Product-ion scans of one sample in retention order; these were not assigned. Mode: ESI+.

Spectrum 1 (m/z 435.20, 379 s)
417.1997 [100] 417.1515 [62] 371.1891 [59] 399.1861 [57] 353.1749 [51] 325.1806 [49] 389.1541 [48] 119.0857 [45] 161.0965 [45] 325.1432 [45] 293.1535 [43] 329.1763 [41] 403.1353 [41] 269.1188 [40] 283.1645 [39] 399.1430 [38] 371.1486 [38] 283.1332 [36] 173.0963 [36] 107.0855 [36] 215.1073 [35] 329.1386 [34] 311.1635 [33] 311.1271 [33] 269.1539 [33] 109.0648 [32] 243.1015 [32] 357.1701 [32] 157.1017 [32] 243.1384 [32] 159.1171 [32] 343.1556 [32] 357.1338 [31] 227.1068 [31] 271.1324 [31] 171.1171 [30]

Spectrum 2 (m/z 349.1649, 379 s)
349.1651 [100] 331.1541 [72] 285.1485 [55] 303.1587 [55] 313.1428 [37] 257.1534 [35] 243.1381 [33] 267.1383 [27] 145.1013 [25] 289.1434 [24] 271.1332 [24] 239.1436 [23] 225.1272 [23] 229.1226 [23] 173.0962 [21] 157.1015 [21] 171.1175 [21] 331.1916 [21] 161.0965 [20] 159.1171 [19] 257.1178 [19] 107.0858 [18] 215.1072 [18] 303.1225 [18] 183.1171 [17] 201.1277 [17] 187.1120 [17] 285.1838 [17] 211.1124 [17] 133.1015 [17] 197.1330 [17] 199.1127 [16] 119.0859 [15] 211.1479 [15] 143.0856 [15] 185.0966 [14]

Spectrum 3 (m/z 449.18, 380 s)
449.1831 [100] 431.2207 [13] 431.1612 [13] 413.2062 [13] 385.1613 [12] 371.1482 [12] 447.3489 [11] 107.0858 [10] 367.1921 [10] 339.1619 [10] 283.1343 [10] 343.1566 [10] 227.1070 [10] 417.1577 [9] 413.1599 [9] 367.1556 [9] 83.0496 [9] 135.0811 [9] 95.0860 [9] 385.2051 [9] 215.1085 [9] 147.0814 [9] 325.1450 [9] 95.0496 [9] 203.1080 [8] 403.1769 [8] 119.0859 [8] 311.1291 [8] 255.1400 [8] 173.0974 [8] 297.1500 [8] 109.0652 [8] 159.0816 [8] 241.1239 [8] 237.1293 [7] 209.1340 [7]

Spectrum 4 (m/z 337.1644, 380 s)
337.1640 [100] 319.1541 [54] 273.1485 [52] 291.1590 [35] 301.1426 [34] 231.1382 [29] 259.1331 [28] 245.1541 [27] 255.1384 [23] 185.1329 [22] 213.1278 [22] 217.1228 [21] 277.1437 [20] 171.1167 [19] 231.1016 [19] 159.1172 [18] 157.1016 [18] 173.0966 [17] 227.1429 [17] 203.1075 [17] 189.0913 [16] 107.0858 [16] 199.1121 [16] 145.1014 [15] 245.1174 [15] 161.0964 [15] 175.1125 [15] 119.0859 [14] 291.1228 [13] 187.1123 [13] 201.1277 [13] 215.1081 [12] 241.1236 [12] 319.1171 [12] 273.1121 [12] 159.0808 [12]

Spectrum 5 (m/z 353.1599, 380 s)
335.1488 [100] 289.1433 [96] 353.1595 [92] 307.1536 [83] 229.1225 [59] 271.1329 [57] 243.1386 [54] 275.1281 [52] 317.1384 [50] 215.1070 [46] 173.0963 [46] 247.1327 [43] 257.1172 [43] 261.1479 [42] 187.1121 [42] 293.1384 [39] 145.1015 [38] 159.1170 [37] 201.1276 [36] 233.1174 [34] 171.1171 [33] 289.1789 [33] 335.1854 [32] 191.1069 [32] 317.1748 [32] 157.1015 [31] 219.1027 [30] 203.1069 [30] 119.0857 [30] 189.0910 [29] 133.1012 [28] 271.1695 [28] 163.0759 [27] 215.1426 [27] 173.1327 [27] 217.1230 [26]

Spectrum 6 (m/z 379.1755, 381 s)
379.1746 [100] 361.1656 [36] 315.1589 [28] 343.1543 [25] 333.1695 [25] 297.1482 [18] 301.1433 [17] 255.1383 [14] 287.1638 [14] 273.1480 [13] 283.1329 [13] 269.1539 [12] 227.1430 [12] 361.1265 [12] 241.1220 [12] 319.1550 [12] 171.1174 [11] 213.1274 [11] 287.1274 [10] 157.1009 [10] 333.1325 [10] 259.1329 [9] 119.0858 [9] 227.1070 [9] 173.0955 [9] 243.1385 [9] 231.1381 [8] 347.1116 [8] 187.1116 [8] 273.1169 [8] 185.1323 [8] 201.1278 [8] 145.1013 [8] 325.1440 [8] 315.1236 [8] 183.1167 [8]

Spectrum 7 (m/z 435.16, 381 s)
435.1592 [100] 417.1413 [17] 417.2004 [15] 399.1853 [14] 371.1888 [13] 353.1728 [13] 311.1615 [12] 157.1013 [12] 325.1782 [11] 389.1504 [11] 145.1013 [10] 241.1220 [10] 269.1517 [10] 329.1362 [10] 175.1117 [10] 211.1116 [10] 357.1698 [9] 381.1678 [9] 325.1405 [9] 133.1006 [9] 265.1205 [9] 161.0955 [9] 297.1470 [9] 343.1530 [8] 403.1353 [8] 399.1400 [8] 269.1153 [8] 107.0853 [8] 255.1364 [8] 283.1305 [8] 95.0488 [8] 267.1357 [8] 223.1111 [8] 375.1410 [8] 119.0850 [7] 159.0800 [7]

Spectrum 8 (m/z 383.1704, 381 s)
365.1598 [100] 301.1430 [97] 319.1545 [96] 347.1485 [83] 259.1327 [77] 287.1278 [77] 305.1378 [73] 301.1795 [68] 273.1486 [68] 245.1181 [63] 231.1379 [58] 213.1275 [58] 159.1172 [54] 337.1654 [52] 173.0959 [52] 171.1165 [52] 203.1074 [51] 241.1243 [51] 187.1119 [50] 227.1072 [47] 191.1064 [46] 189.0920 [46] 347.1875 [45] 157.1013 [45] 199.1114 [44] 159.0808 [44] 217.1228 [43] 161.0960 [43] 109.0646 [43] 163.0756 [42] 231.1019 [42] 291.1602 [41] 255.1384 [40] 185.0966 [40] 215.1065 [39] 133.1013 [39]

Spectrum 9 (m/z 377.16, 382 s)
377.1591 [100] 331.1542 [56] 359.1494 [44] 313.1432 [28] 285.1484 [22] 271.1328 [18] 313.1797 [16] 225.1282 [15] 317.1388 [15] 359.1871 [14] 267.1385 [14] 341.1756 [13] 253.1225 [12] 211.1125 [12] 299.1278 [11] 239.1430 [10] 257.1165 [10] 295.1332 [10] 331.1915 [10] 171.1173 [10] 157.1012 [9] 243.1383 [9] 229.1223 [9] 197.1325 [9] 341.1380 [9] 299.1645 [9] 271.1690 [9] 107.0856 [9] 159.1167 [9] 213.1273 [9] 257.1549 [9] 119.0858 [8] 243.1015 [8] 255.1378 [8] 269.1541 [8] 185.0960 [8]

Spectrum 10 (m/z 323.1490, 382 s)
323.1483 [100] 305.1383 [83] 259.1330 [66] 277.1435 [57] 231.1385 [52] 305.1744 [49] 287.1277 [47] 217.1229 [40] 259.1693 [37] 245.1171 [36] 287.1638 [35] 171.1173 [33] 199.1119 [30] 263.1274 [30] 185.1327 [28] 145.1013 [28] 213.1278 [27] 173.1325 [27] 157.1017 [27] 133.1010 [26] 241.1220 [26] 119.0856 [26] 175.1120 [26] 203.1065 [26] 159.1171 [25] 189.1274 [25] 107.0858 [25] 161.0965 [24] 227.1074 [23] 189.0912 [22] 201.1277 [22] 215.1437 [19] 199.1485 [19] 135.0806 [19] 233.1540 [19] 241.1592 [19]

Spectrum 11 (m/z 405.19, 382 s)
405.1935 [100] 387.1850 [49] 341.1757 [45] 387.1364 [39] 323.1648 [30] 313.1796 [30] 359.1898 [30] 327.1595 [28] 313.1433 [27] 359.1455 [25] 281.1531 [25] 369.1708 [25] 295.1695 [24] 299.1277 [22] 211.1127 [22] 341.1387 [22] 253.1213 [21] 107.0854 [21] 299.1641 [21] 267.1380 [20] 327.1220 [19] 173.0968 [19] 241.1216 [19] 225.1277 [18] 285.1486 [18] 345.1331 [18] 345.1711 [17] 239.1066 [17] 109.0649 [17] 149.0963 [17] 197.0965 [16] 157.1013 [16] 195.1175 [15] 169.1015 [15] 237.1275 [15] 183.1170 [15]

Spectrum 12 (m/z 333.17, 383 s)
333.1704 [100] 315.1591 [62] 287.1643 [50] 269.1541 [34] 297.1491 [26] 315.1220 [25] 157.1014 [24] 287.1281 [22] 213.1275 [22] 227.1436 [21] 255.1384 [21] 171.1167 [20] 199.1122 [19] 273.1468 [18] 227.1074 [18] 241.1582 [18] 273.1137 [18] 269.1199 [18] 301.1072 [17] 241.1222 [17] 173.0968 [17] 185.0965 [17] 185.1329 [17] 143.0860 [16] 209.1331 [15] 183.1170 [15] 119.0854 [14] 187.1121 [14] 107.0857 [14] 259.1329 [14] 121.0651 [14] 159.0807 [13] 197.1325 [13] 245.1550 [13] 217.1227 [12] 147.0807 [12]

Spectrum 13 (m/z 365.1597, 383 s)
365.1584 [100] 347.1493 [88] 301.1435 [81] 329.1384 [75] 319.1543 [54] 347.1871 [53] 301.1796 [49] 259.1329 [43] 241.1233 [42] 273.1487 [41] 329.1757 [41] 255.1385 [40] 287.1279 [38] 171.1169 [36] 305.1382 [35] 199.1124 [35] 283.1348 [33] 213.1279 [33] 231.1383 [32] 157.1013 [32] 217.1225 [31] 227.1430 [31] 227.1074 [31] 173.0964 [29] 283.1697 [28] 245.1172 [28] 269.1181 [27] 185.0965 [26] 187.1118 [25] 145.1014 [25] 319.1904 [25] 185.1331 [25] 197.1327 [24] 215.1073 [24] 107.0854 [24] 287.1640 [24]

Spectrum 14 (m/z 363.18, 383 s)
345.1709 [100] 299.1637 [87] 317.1752 [67] 327.1596 [64] 345.1335 [56] 271.1694 [51] 317.1383 [47] 303.1589 [45] 285.1487 [44] 171.1167 [43] 271.1330 [41] 257.1172 [37] 299.1277 [37] 257.1535 [35] 281.1534 [35] 157.1013 [33] 229.1229 [32] 239.1440 [32] 215.1071 [31] 285.1124 [31] 211.1122 [30] 185.1328 [29] 243.1381 [28] 213.1276 [27] 227.1435 [27] 211.1481 [26] 253.1587 [25] 187.1115 [25] 183.1175 [25] 225.1270 [24] 327.1233 [24] 253.1235 [24] 159.1176 [24] 201.1280 [23] 121.1010 [23] 159.0809 [23]

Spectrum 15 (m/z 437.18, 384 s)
437.1846 [100] 419.1674 [33] 373.1632 [28] 313.1433 [24] 391.1760 [22] 341.1391 [22] 107.0860 [20] 355.1892 [20] 355.1556 [20] 271.1337 [20] 401.1516 [20] 299.1273 [19] 327.1596 [19] 229.1236 [18] 359.1476 [18] 331.1539 [18] 109.0651 [18] 123.0806 [17] 401.2055 [16] 345.1709 [16] 225.1282 [16] 119.0857 [16] 373.2037 [15] 387.1462 [15] 377.1613 [15] 213.1282 [14] 285.1488 [14] 257.1176 [14] 211.1125 [14] 159.1170 [14] 227.1069 [13] 327.1230 [13] 105.0701 [13] 171.1173 [13] 95.0857 [13] 267.1385 [13]

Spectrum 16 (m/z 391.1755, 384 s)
149.0235 [100] 391.1754 [80] 373.1657 [33] 327.1594 [24] 355.1538 [18] 345.1709 [17] 299.1636 [14] 313.1438 [13] 281.1537 [13] 285.1486 [12] 267.1384 [11] 331.1542 [11] 225.1272 [11] 271.1333 [10] 119.0856 [10] 239.1442 [10] 159.1169 [10] 309.1479 [10] 211.1123 [10] 345.1330 [9] 253.1230 [9] 145.1017 [9] 355.1920 [9] 167.0336 [9] 359.1528 [9] 171.1172 [9] 185.0965 [8] 161.0962 [8] 157.1018 [8] 295.1324 [8] 215.1068 [8] 229.1234 [8] 373.1267 [8] 283.1696 [8] 201.0918 [8] 241.1232 [8]

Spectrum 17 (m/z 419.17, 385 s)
419.1689 [100] 401.1506 [16] 401.1973 [15] 373.1624 [12] 355.1940 [12] 355.1525 [11] 383.1894 [11] 327.1632 [8] 267.1380 [8] 295.1327 [8] 383.1412 [8] 132.0448 [7] 309.1481 [7] 199.1118 [7] 253.1229 [6] 341.1389 [6] 337.1433 [6] 173.0967 [6] 183.1171 [6] 337.1799 [6] 313.1420 [6] 135.0806 [6] 185.0958 [6] 357.1683 [6] 281.1531 [6] 359.1495 [6] 157.1010 [6] 373.2027 [6] 309.1845 [6] 239.1068 [6] 95.0492 [6] 109.0649 [6] 107.0855 [6] 161.0961 [6] 239.1437 [6] 201.0905 [5]

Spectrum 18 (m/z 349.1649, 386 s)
349.1653 [100] 331.1543 [80] 285.1485 [54] 303.1590 [52] 257.1541 [37] 313.1430 [37] 243.1386 [35] 229.1222 [29] 271.1338 [24] 225.1281 [24] 289.1436 [22] 173.1329 [22] 215.1072 [22] 331.1914 [21] 239.1437 [21] 171.1172 [21] 197.1326 [20] 157.1015 [19] 267.1381 [18] 159.1173 [17] 183.1174 [16] 199.1109 [16] 187.1118 [16] 313.1801 [16] 107.0858 [16] 241.1596 [15] 173.0967 [15] 145.1016 [15] 133.1014 [15] 201.1278 [15] 303.1235 [15] 257.1170 [15] 169.1019 [15] 217.1216 [14] 213.1272 [14] 285.1845 [14]

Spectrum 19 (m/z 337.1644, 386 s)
319.1546 [100] 273.1486 [91] 291.1593 [69] 245.1538 [60] 301.1433 [54] 231.1382 [50] 259.1332 [47] 213.1274 [42] 277.1438 [40] 217.1230 [39] 227.1438 [39] 255.1382 [38] 319.1217 [36] 171.1171 [35] 185.1329 [34] 159.1169 [34] 231.1021 [32] 173.0966 [32] 203.1068 [32] 133.1013 [30] 119.0858 [30] 157.1015 [28] 199.1122 [28] 189.1273 [28] 145.1015 [26] 175.1123 [26] 187.1120 [26] 191.1066 [25] 189.0916 [25] 229.1585 [24] 301.2025 [23] 241.1222 [23] 319.1909 [23] 245.1167 [23] 143.0859 [22] 227.1082 [22]

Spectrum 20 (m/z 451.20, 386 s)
433.1860 [100] 387.1825 [89] 369.1704 [71] 355.1541 [67] 327.1595 [63] 415.1721 [59] 373.1677 [57] 341.1754 [53] 133.1012 [52] 145.1014 [51] 447.3471 [51] 109.0649 [50] 227.1073 [50] 173.0963 [50] 119.0858 [48] 295.1327 [48] 323.1637 [47] 285.1124 [45] 161.0962 [45] 323.1277 [45] 345.1712 [44] 185.0963 [44] 83.0495 [43] 215.1072 [42] 177.0914 [42] 309.1477 [42] 201.0907 [41] 241.1231 [41] 255.1390 [41] 229.1236 [40] 239.1426 [40] 135.0807 [40] 313.1441 [39] 327.1235 [39] 373.1277 [39] 337.1427 [39]

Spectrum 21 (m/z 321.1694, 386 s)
321.1702 [100] 303.1590 [78] 257.1538 [62] 275.1643 [47] 275.1280 [37] 243.1387 [33] 285.1483 [33] 173.0965 [29] 215.1072 [29] 303.1225 [29] 171.1170 [28] 159.1172 [27] 229.1226 [27] 257.1174 [27] 215.1425 [27] 201.1275 [25] 157.1016 [24] 145.1014 [24] 187.1121 [24] 261.1476 [22] 229.1592 [20] 201.0905 [19] 159.0809 [19] 175.1119 [19] 199.1119 [19] 261.1103 [19] 121.1013 [19] 197.1333 [19] 133.1016 [18] 243.1013 [18] 143.0857 [18] 107.0857 [18] 161.0961 [18] 109.0650 [18] 119.0855 [18] 105.0698 [17]

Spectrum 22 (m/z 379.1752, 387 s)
379.1750 [100] 361.1650 [66] 315.1588 [53] 343.1546 [49] 333.1701 [40] 255.1380 [31] 297.1478 [31] 301.1432 [31] 269.1532 [27] 241.1226 [26] 157.1016 [22] 273.1486 [22] 259.1328 [22] 227.1071 [21] 283.1332 [21] 287.1639 [21] 319.1544 [20] 227.1431 [20] 333.1327 [18] 171.1171 [18] 189.0911 [18] 107.0855 [18] 159.1169 [18] 183.1173 [17] 315.1224 [17] 187.1124 [17] 213.1272 [17] 133.1013 [17] 325.1436 [17] 173.0965 [17] 199.1124 [16] 185.1327 [16] 201.0907 [16] 273.1155 [16] 213.0917 [15] 145.1012 [15]

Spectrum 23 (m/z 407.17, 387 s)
391.1778 [100] 373.1650 [89] 345.1706 [82] 327.1591 [77] 331.1539 [71] 313.1430 [70] 285.1487 [61] 363.1810 [60] 299.1638 [56] 243.1379 [50] 355.1541 [47] 391.1370 [46] 303.1587 [44] 161.0961 [44] 257.1539 [44] 173.0959 [44] 225.1281 [42] 229.1222 [42] 271.1331 [42] 215.1066 [41] 109.0650 [41] 241.1220 [41] 201.0916 [40] 157.1016 [40] 159.0810 [40] 299.1271 [39] 267.1378 [39] 331.1169 [38] 171.1173 [38] 317.1753 [37] 145.1015 [37] 317.1441 [37] 135.0805 [37] 253.1238 [37] 183.1171 [36] 239.1442 [36]

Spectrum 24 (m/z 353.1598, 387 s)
353.1590 [100] 335.1491 [61] 289.1435 [52] 307.1532 [51] 317.1385 [50] 229.1227 [46] 275.1277 [37] 187.1121 [34] 247.1325 [33] 271.1327 [32] 215.1071 [31] 159.1174 [29] 243.1383 [28] 257.1186 [28] 201.1271 [27] 171.1169 [27] 335.1857 [27] 293.1389 [26] 317.1753 [25] 289.1794 [25] 261.1483 [24] 303.1230 [24] 119.0857 [24] 233.1170 [23] 173.0961 [23] 173.1331 [21] 201.0915 [21] 205.1232 [20] 133.1015 [20] 321.1321 [20] 177.0918 [20] 271.1693 [19] 219.1389 [19] 109.0649 [19] 135.0806 [19] 145.1012 [19]

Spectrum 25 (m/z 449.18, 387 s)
449.1816 [100] 385.1608 [16] 431.1630 [13] 367.1936 [13] 109.0649 [10] 403.1765 [10] 325.1449 [10] 431.2138 [10] 371.1501 [9] 417.1560 [9] 385.2048 [9] 279.1385 [9] 343.1567 [9] 413.2006 [9] 123.0810 [9] 447.3506 [9] 189.0921 [8] 157.1020 [8] 119.0860 [8] 297.1482 [8] 241.1236 [8] 223.1491 [7] 161.0969 [7] 147.1176 [7] 389.1605 [7] 227.1082 [7] 367.1550 [7] 311.1284 [7] 413.1601 [7] 339.1613 [7] 225.1287 [7] 133.1016 [7] 135.0811 [7] 107.0858 [7] 81.0703 [7] 223.1137 [7]

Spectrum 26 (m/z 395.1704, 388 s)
395.1730 [100] 377.1571 [63] 331.1539 [58] 359.1491 [43] 317.1387 [41] 299.1275 [40] 313.1431 [37] 271.1328 [36] 303.1590 [33] 229.1223 [31] 349.1640 [31] 243.1380 [28] 289.1429 [26] 215.1075 [26] 285.1482 [25] 331.1909 [24] 173.0967 [24] 157.1011 [24] 257.1169 [24] 119.0859 [24] 159.1175 [22] 171.1174 [22] 275.1264 [22] 335.1497 [21] 359.1871 [21] 213.1275 [20] 299.1637 [20] 303.1223 [20] 203.1058 [20] 313.1795 [19] 109.0649 [19] 133.1009 [19] 257.1542 [19] 253.1226 [18] 159.0807 [18] 185.0959 [18]

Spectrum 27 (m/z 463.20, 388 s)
445.1803 [100] 427.1721 [67] 157.1016 [52] 357.1708 [45] 279.1379 [45] 293.1542 [44] 107.0857 [43] 173.0966 [42] 399.1803 [42] 225.1277 [41] 133.1016 [40] 367.1555 [40] 187.1118 [39] 83.0493 [38] 353.1753 [38] 95.0495 [37] 135.0808 [37] 339.1602 [37] 417.1925 [37] 165.0910 [37] 105.0702 [36] 147.0806 [36] 381.1679 [36] 381.2086 [36] 431.1728 [35] 123.0806 [35] 121.1014 [35] 229.1221 [35] 253.1220 [34] 215.1072 [34] 119.0857 [33] 403.1787 [33] 231.1016 [32] 109.0649 [32] 189.0915 [31] 199.1117 [31]

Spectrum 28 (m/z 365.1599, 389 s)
365.1591 [100] 347.1490 [56] 301.1430 [51] 319.1540 [47] 329.1751 [41] 347.1866 [38] 329.1378 [38] 287.1274 [38] 241.1232 [33] 259.1330 [32] 301.1792 [32] 273.1486 [29] 255.1378 [28] 213.1277 [26] 171.1174 [25] 227.1075 [24] 173.0962 [23] 157.1017 [23] 305.1388 [22] 217.1229 [22] 245.1171 [22] 283.1349 [22] 287.1639 [22] 283.1656 [21] 231.1387 [19] 199.1125 [19] 159.1174 [19] 187.1123 [19] 241.1585 [19] 145.1012 [18] 259.1683 [17] 227.1436 [17] 333.1339 [17] 201.1282 [17] 319.1906 [17] 175.1121 [17]

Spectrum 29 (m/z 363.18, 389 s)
363.1815 [100] 345.1707 [65] 299.1639 [57] 327.1591 [43] 317.1749 [38] 345.1331 [30] 271.1686 [29] 317.1384 [29] 257.1534 [25] 285.1480 [25] 299.1280 [25] 281.1534 [23] 171.1172 [23] 183.1168 [23] 303.1589 [23] 243.1387 [22] 271.1332 [21] 257.1171 [21] 239.1432 [20] 157.1013 [20] 253.1584 [20] 267.1377 [19] 119.0856 [19] 229.1226 [19] 187.1114 [18] 225.1288 [17] 211.1123 [17] 215.1076 [17] 197.1326 [17] 199.1116 [17] 303.1225 [17] 169.1009 [16] 346.2035 [16] 211.1481 [16] 173.0968 [16] 253.1238 [16]

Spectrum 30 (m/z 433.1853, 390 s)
433.1861 [100] 415.1743 [27] 369.1704 [22] 387.1793 [15] 397.1608 [15] 323.1642 [11] 341.1751 [11] 267.1384 [10] 351.1596 [10] 157.1013 [10] 309.1481 [9] 107.0858 [9] 199.1120 [9] 145.1013 [9] 401.1592 [9] 415.2177 [8] 295.1684 [8] 327.1585 [8] 253.1227 [8] 355.1538 [8] 241.1229 [8] 133.1016 [8] 209.1327 [8] 95.0491 [8] 121.1014 [8] 369.2079 [8] 93.0700 [8] 225.1276 [8] 211.1119 [7] 373.1655 [7] 171.1173 [7] 227.1069 [7] 239.1436 [7] 105.0700 [7] 325.1805 [7] 223.1486 [7]

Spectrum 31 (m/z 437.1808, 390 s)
437.1863 [100] 419.1647 [29] 373.1638 [27] 401.1529 [24] 405.1536 [23] 341.1389 [22] 327.1599 [22] 355.1924 [20] 401.1983 [20] 359.1492 [19] 241.1224 [19] 373.2050 [18] 391.1726 [18] 119.0857 [18] 149.0965 [18] 295.1317 [18] 355.1576 [18] 107.0856 [17] 225.1277 [17] 177.0910 [16] 331.1544 [16] 123.0805 [16] 299.1270 [16] 211.1126 [16] 173.0963 [16] 269.1533 [15] 159.1172 [15] 133.1012 [15] 359.1866 [15] 191.1071 [15] 253.1230 [15] 271.1329 [15] 255.1385 [15] 157.1014 [15] 215.1071 [14] 109.0649 [14]

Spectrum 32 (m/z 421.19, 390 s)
421.1863 [100] 403.1761 [41] 385.1653 [33] 357.1710 [32] 343.1546 [24] 297.1482 [23] 339.1597 [22] 269.1534 [21] 375.1815 [19] 311.1644 [18] 241.1226 [17] 255.1390 [16] 315.1593 [16] 329.1758 [15] 133.1014 [14] 325.1444 [14] 361.1664 [14] 283.1662 [14] 171.1171 [14] 229.1225 [13] 195.1177 [13] 107.0857 [12] 283.1333 [12] 209.1326 [12] 199.1123 [12] 109.0651 [12] 293.1537 [12] 403.1346 [12] 157.1016 [12] 215.1074 [12] 145.1017 [12] 269.1178 [12] 93.0701 [12] 251.1430 [12] 357.2077 [12] 119.0858 [12]

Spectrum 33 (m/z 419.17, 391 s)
419.1684 [100] 401.1514 [14] 401.2048 [13] 373.1631 [12] 355.1922 [10] 355.1521 [10] 383.1873 [9] 281.1533 [8] 313.1434 [8] 133.1016 [8] 327.1589 [8] 267.1371 [8] 337.1797 [7] 119.0857 [7] 387.1446 [7] 373.2028 [7] 253.1228 [7] 359.1504 [6] 309.1481 [6] 95.0855 [6] 309.1851 [6] 295.1320 [6] 109.0650 [6] 159.0806 [6] 341.1392 [6] 145.1012 [6] 255.1379 [6] 225.1275 [6] 365.1750 [6] 169.1020 [6] 383.1477 [6] 171.1170 [6] 161.0963 [6] 341.1752 [6] 157.1013 [6] 299.1275 [5]

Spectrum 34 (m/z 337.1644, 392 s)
319.1545 [100] 337.1647 [92] 273.1487 [84] 291.1592 [68] 245.1537 [60] 301.1431 [55] 231.1382 [50] 259.1331 [42] 213.1279 [35] 255.1385 [33] 217.1221 [32] 157.1014 [32] 171.1168 [32] 159.1173 [30] 227.1434 [30] 245.1170 [29] 185.1326 [29] 145.1013 [28] 187.1122 [28] 203.1068 [27] 277.1407 [27] 277.1073 [27] 107.0858 [26] 175.1119 [26] 133.1013 [25] 173.0969 [24] 119.0856 [24] 241.1220 [23] 199.1489 [23] 291.1222 [23] 135.0807 [22] 215.1070 [22] 161.0966 [22] 189.0913 [22] 217.0877 [22] 199.1121 [22]

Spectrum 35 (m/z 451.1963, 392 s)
433.1837 [100] 387.1813 [84] 327.1594 [71] 447.3448 [64] 109.0651 [64] 341.1765 [61] 107.0856 [61] 187.1121 [57] 267.1380 [55] 281.1537 [54] 369.1707 [53] 355.1537 [51] 227.1072 [51] 173.0965 [51] 135.0805 [50] 95.0492 [50] 157.1016 [50] 133.1012 [50] 285.1485 [49] 201.0914 [49] 341.1380 [48] 185.0973 [48] 177.0916 [47] 121.1012 [47] 345.1701 [47] 373.1652 [45] 415.2150 [45] 225.1277 [45] 239.1070 [45] 323.1630 [44] 197.0964 [44] 149.0964 [44] 309.1479 [44] 405.1902 [44] 151.0754 [43] 255.1384 [43]

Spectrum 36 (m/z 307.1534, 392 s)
307.1534 [100] 289.1435 [62] 261.1487 [48] 243.1384 [43] 289.1794 [35] 201.1271 [32] 187.1122 [30] 247.1325 [29] 173.0964 [27] 229.1229 [26] 145.1013 [25] 159.1174 [25] 157.1016 [24] 271.1329 [24] 271.1683 [23] 173.1323 [23] 215.1438 [22] 119.0857 [20] 171.1171 [19] 219.1376 [19] 215.1075 [18] 205.1229 [17] 233.1534 [17] 201.0915 [17] 121.1015 [16] 133.1015 [15] 147.1168 [15] 183.1172 [15] 219.1021 [15] 105.0699 [15] 187.1485 [15] 203.1061 [14] 243.1739 [14] 107.0853 [14] 197.1336 [14] 159.0805 [14]

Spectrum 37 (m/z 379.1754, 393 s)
379.1754 [100] 361.1652 [84] 315.1588 [67] 343.1547 [53] 333.1697 [50] 269.1536 [43] 301.1430 [43] 255.1386 [41] 297.1477 [37] 287.1641 [31] 319.1544 [29] 273.1484 [29] 199.1121 [27] 157.1015 [27] 283.1325 [27] 173.0961 [25] 171.1168 [24] 185.1328 [24] 287.1277 [22] 333.1326 [22] 159.1171 [21] 227.1423 [21] 227.1075 [21] 169.1015 [21] 213.1269 [21] 241.1229 [20] 145.1010 [20] 119.0857 [19] 231.1013 [19] 161.0970 [19] 133.1012 [19] 325.1430 [19] 213.0918 [19] 215.1077 [18] 107.0858 [18] 159.0805 [18]

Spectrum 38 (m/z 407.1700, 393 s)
407.1689 [100] 389.1557 [33] 389.2035 [23] 343.1541 [22] 329.1385 [22] 315.1595 [20] 343.1908 [20] 325.1807 [20] 371.1458 [18] 361.1652 [18] 371.1895 [17] 283.1355 [16] 297.1483 [16] 301.1433 [15] 119.0855 [15] 241.1225 [15] 255.1375 [15] 283.1696 [15] 157.1008 [14] 269.1175 [14] 375.1436 [14] 329.1747 [13] 135.0805 [13] 227.1084 [13] 269.1510 [13] 173.0963 [12] 145.1012 [12] 311.1267 [12] 107.0857 [12] 325.1433 [12] 199.1120 [12] 347.1503 [12] 287.1282 [12] 185.0963 [12] 123.0810 [11] 109.0648 [11]

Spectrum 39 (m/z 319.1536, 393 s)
319.1542 [100] 301.1432 [51] 273.1487 [36] 255.1383 [33] 301.1806 [28] 213.1280 [25] 259.1331 [23] 199.1124 [23] 227.1429 [22] 157.1012 [22] 171.1167 [22] 185.1324 [20] 283.1325 [19] 241.1225 [18] 173.0958 [17] 159.1165 [16] 231.1379 [16] 245.1533 [15] 145.1012 [15] 283.1697 [15] 119.0858 [15] 217.1228 [14] 185.0961 [14] 107.0859 [13] 257.1538 [13] 273.1124 [12] 173.1327 [12] 133.1012 [11] 161.0968 [11] 169.1017 [11] 187.1121 [11] 149.0967 [11] 255.1746 [11] 209.1325 [11] 121.1013 [10] 143.0859 [10]

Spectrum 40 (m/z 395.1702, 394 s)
395.1723 [100] 377.1599 [62] 331.1541 [57] 317.1383 [41] 271.1329 [40] 359.1472 [39] 299.1274 [38] 349.1651 [37] 313.1433 [36] 243.1377 [32] 229.1229 [31] 363.1439 [31] 285.1483 [31] 335.1494 [28] 257.1171 [27] 303.1591 [27] 345.1340 [26] 173.0968 [26] 215.1073 [26] 359.1884 [24] 109.0647 [23] 211.1132 [22] 289.1431 [22] 189.0911 [22] 377.1980 [22] 257.1549 [21] 275.1271 [21] 313.1797 [20] 239.1077 [20] 159.0802 [20] 303.1223 [20] 299.1634 [19] 187.1123 [19] 199.1125 [19] 133.1010 [19] 341.1387 [19]

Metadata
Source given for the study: environmental samples
Instrument: Q Exactive
Preparation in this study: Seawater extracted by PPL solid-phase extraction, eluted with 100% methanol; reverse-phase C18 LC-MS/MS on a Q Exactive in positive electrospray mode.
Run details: latitude and longitude as deposited: 34.85 N, 121.43 W; method: C18 reverse phase, positive ESI, Q Exactive; material: seawater dissolved organic matter; extract: PPL solid-phase extraction, methanol elution
Data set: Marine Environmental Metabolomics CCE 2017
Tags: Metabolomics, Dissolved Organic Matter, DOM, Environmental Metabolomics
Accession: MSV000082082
